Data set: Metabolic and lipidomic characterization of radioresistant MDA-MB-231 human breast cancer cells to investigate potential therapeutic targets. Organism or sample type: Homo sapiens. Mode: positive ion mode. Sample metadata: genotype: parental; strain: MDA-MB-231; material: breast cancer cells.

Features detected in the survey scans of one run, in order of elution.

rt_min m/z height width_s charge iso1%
1.39 1168.4 1.9e4 6 - -
1.39 730.5 1.5e4 5 - -
1.39 480.8 1.5e4 1 - -
1.39 1072.4 1.5e4 8 - -
1.40 790.4 1.7e4 1 - -
1.40 1040.5 1.7e4 2 - -
1.40 628.9 1.6e4 5 - -
1.40 789.8 2.6e4 4 - -
1.40 895.7 2.5e4 10 1 60
1.40 564.3 2.5e4 3 - -
1.40 625.0 2.2e4 3 - -
1.40 776.7 2.1e4 13 - -
1.40 616.3 1.8e4 5 - -
1.40 721.5 1.8e4 4 - -
1.40 719.8 1.7e4 1 - -
1.40 795.7 1.6e4 4 - -
1.40 985.7 1.6e4 4 - -
1.40 590.5 2.0e4 2 - -
1.40 1037.6 1.8e4 4 - -
1.40 707.4 1.7e4 4 - -
1.40 836.3 1.4e4 8 - -
1.40 1036.1 1.8e4 16 1 97
1.40 822.5 1.8e4 4 - -
1.40 632.0 1.7e4 2 - -
1.40 805.7 1.5e4 1 1 66
1.41 576.6 2.2e4 5 - -
1.41 792.5 1.7e4 4 - -
1.41 816.8 2.7e4 9 - -
1.41 685.3 2.0e4 2 1 47
1.41 1008.6 1.7e4 4 - -
1.41 640.1 1.6e4 7 - -
1.41 799.3 1.6e4 3 - -
1.41 585.1 2.0e4 8 - -
1.41 592.3 1.9e4 2 - -
1.41 1059.1 1.6e4 1 1 63
1.41 706.6 2.5e4 1 - -
1.41 609.6 2.5e4 8 - -
1.41 704.5 1.8e4 4 - -
1.41 615.9 1.7e4 5 - -
1.41 770.4 1.7e4 4 - -
1.41 778.3 1.4e4 5 - -
1.41 774.9 2.3e4 1 - -
1.41 832.0 2.3e4 6 - -
1.41 805.3 2.1e4 5 - -
1.41 1072.0 2.1e4 4 - -
1.41 735.5 1.8e4 6 - -
1.41 565.0 1.8e4 12 - -
1.41 796.3 1.8e4 9 - -
1.41 719.4 1.7e4 7 - -
1.41 612.2 1.7e4 5 - -
1.41 631.2 1.6e4 3 - -
1.41 1036.3 1.5e4 3 1 83
1.42 816.3 2.7e4 6 - -
1.42 822.6 1.9e4 6 - -
1.42 795.6 1.8e4 8 - -
1.42 794.4 1.6e4 7 - -
1.42 1055.4 1.4e4 8 - -
1.42 790.2 2.6e4 3 - -
1.42 790.4 2.5e4 8 - -
1.42 775.0 2.3e4 16 - -
1.42 1032.7 1.8e4 4 - -
1.42 747.5 1.7e4 5 - -
1.42 687.2 1.6e4 1 - -
1.42 807.4 1.5e4 5 - -
1.42 1031.6 1.5e4 1 - -
1.42 733.5 3.1e4 4 - -
1.42 810.5 2.4e4 5 - -
1.42 814.6 2.2e4 5 - -
1.42 798.6 1.9e4 4 - -
1.42 1168.3 1.6e4 9 - -
1.42 594.0 2.4e4 6 - -
1.42 833.2 1.8e4 3 - -
1.42 835.6 1.7e4 4 - -
1.42 824.7 1.7e4 2 - -
1.42 705.2 1.5e4 4 - -
1.42 584.6 1.5e4 1 - -
1.42 585.1 2.0e4 10 - -
1.42 586.0 1.6e4 4 - -
1.42 579.8 1.5e4 5 - -
1.42 829.2 1.4e4 4 - -
1.43 627.0 2.5e4 20 1 53
1.43 796.7 1.6e4 6 - -
1.43 811.5 1.5e4 5 - -
1.43 758.0 2.5e4 3 - -
1.43 684.1 2.4e4 5 - -
1.43 627.2 1.9e4 6 - -
1.43 806.4 1.9e4 11 - -
1.43 797.8 1.7e4 6 - -
1.43 791.1 1.7e4 9 - -
1.43 775.1 1.6e4 1 - -
1.43 579.0 2.9e4 8 - -
1.43 564.0 2.5e4 2 - -
1.43 833.0 2.4e4 3 - -
1.43 821.3 2.3e4 8 - -
1.43 640.5 2.2e4 7 - -
1.43 642.9 1.8e4 5 - -
1.43 1087.8 1.5e4 1 - -
1.43 835.0 1.5e4 5 - -
1.43 614.3 1.5e4 2 - -
1.43 1043.8 1.5e4 11 - -
1.43 812.6 1.8e4 4 - -
1.43 833.6 1.7e4 4 - -
1.43 623.1 1.7e4 6 - -
1.43 685.8 1.6e4 4 - -
1.43 537.1 1.6e4 3 - -
1.43 772.9 1.5e4 2 - -
1.43 1039.5 1.4e4 2 1 98
1.43 782.6 3.0e4 9 - -
1.43 1044.7 1.8e4 5 - -
1.43 986.1 1.8e4 4 - -
1.43 748.4 1.8e4 5 - -
1.43 944.1 1.6e4 5 - -
1.43 825.6 1.5e4 5 - -
1.44 1014.2 2.3e4 10 - -
1.44 614.9 2.1e4 8 - -
1.44 834.5 1.8e4 4 - -
1.44 1036.3 1.8e4 4 - -
1.44 809.6 1.8e4 11 - -
1.44 598.4 1.5e4 23 - -
1.44 703.5 2.3e4 6 - -
1.44 532.1 2.2e4 4 - -
1.44 707.5 1.7e4 5 - -
1.44 810.8 1.7e4 2 1 51
1.44 640.9 1.6e4 10 - -
1.44 687.3 1.4e4 6 - -
1.44 1034.7 1.4e4 3 - -
1.44 817.7 2.8e4 5 - -
1.44 808.3 2.0e4 7 - -
1.44 798.9 1.9e4 17 - -
1.44 895.8 1.9e4 2 - -
1.44 986.7 1.5e4 1 - -
1.44 1044.7 1.5e4 2 - -
1.44 687.9 1.4e4 11 - -
1.44 607.7 2.5e4 2 - -
1.44 794.6 1.8e4 8 - -
1.45 1010.0 2.7e4 11 - -
1.45 789.5 2.7e4 3 - -
1.45 626.5 2.6e4 2 - -
1.45 625.4 2.3e4 1 - -
1.45 721.4 2.3e4 8 - -
1.45 797.3 1.8e4 15 - -
1.45 537.1 1.6e4 9 - -
1.45 598.9 1.5e4 5 - -
1.45 609.1 2.5e4 1 - -
1.45 507.3 2.2e4 2 - -
1.45 823.1 1.7e4 4 - -
1.45 638.8 1.5e4 1 - -
1.45 775.0 2.1e4 7 1 57
1.45 806.4 2.0e4 5 - -
1.45 747.5 1.9e4 8 - -
1.45 596.2 1.8e4 4 - -
1.45 590.8 1.8e4 9 - -
1.45 627.4 1.6e4 3 - -
1.45 763.2 1.6e4 9 - -
1.45 813.6 1.5e4 10 - -
1.45 820.8 2.9e4 6 - -
1.45 748.4 2.3e4 4 - -
1.45 832.0 2.1e4 1 - -
1.45 985.7 2.0e4 4 - -
1.45 639.5 1.6e4 1 - -
1.45 944.0 1.4e4 3 - -
1.46 768.5 2.2e4 7 - -
1.46 789.8 2.2e4 6 - -
1.46 772.8 2.0e4 13 1 75
1.46 769.4 1.9e4 13 - -
1.46 686.0 1.8e4 7 - -
1.46 586.2 1.6e4 3 - -
1.46 796.7 1.8e4 7 1 80
1.46 616.8 1.7e4 8 - -
1.46 684.3 1.6e4 1 - -
1.46 562.6 1.6e4 2 - -
1.46 580.7 1.5e4 9 - -
1.46 676.6 1.5e4 5 - -
1.46 596.6 1.4e4 1 - -
1.46 774.3 1.4e4 1 - -
1.46 805.0 2.9e4 11 - -
1.46 812.5 1.6e4 3 - -
1.46 785.1 2.9e4 5 - -
1.46 576.8 2.5e4 5 - -
1.46 757.9 2.0e4 4 - -
1.46 783.8 1.9e4 5 - -
1.46 607.4 1.6e4 4 - -
1.46 607.1 1.6e4 7 - -
1.46 1035.1 1.6e4 6 - -
1.46 523.0 1.5e4 4 - -
1.46 593.2 2.6e4 3 - -
1.46 508.6 2.1e4 9 - -
1.46 616.0 1.6e4 5 - -
1.46 1169.6 1.6e4 5 - -
1.46 822.4 1.6e4 1 - -
1.46 719.6 1.6e4 2 - -
1.46 1056.6 1.6e4 4 - -
1.46 811.4 1.5e4 6 - -
1.47 832.6 1.9e4 4 - -
1.47 780.7 1.5e4 2 - -
1.47 1033.6 1.4e4 4 - -
1.47 685.2 1.8e4 2 - -
1.47 718.8 1.7e4 5 - -
1.47 735.6 1.6e4 5 - -
1.47 805.4 1.6e4 2 - -
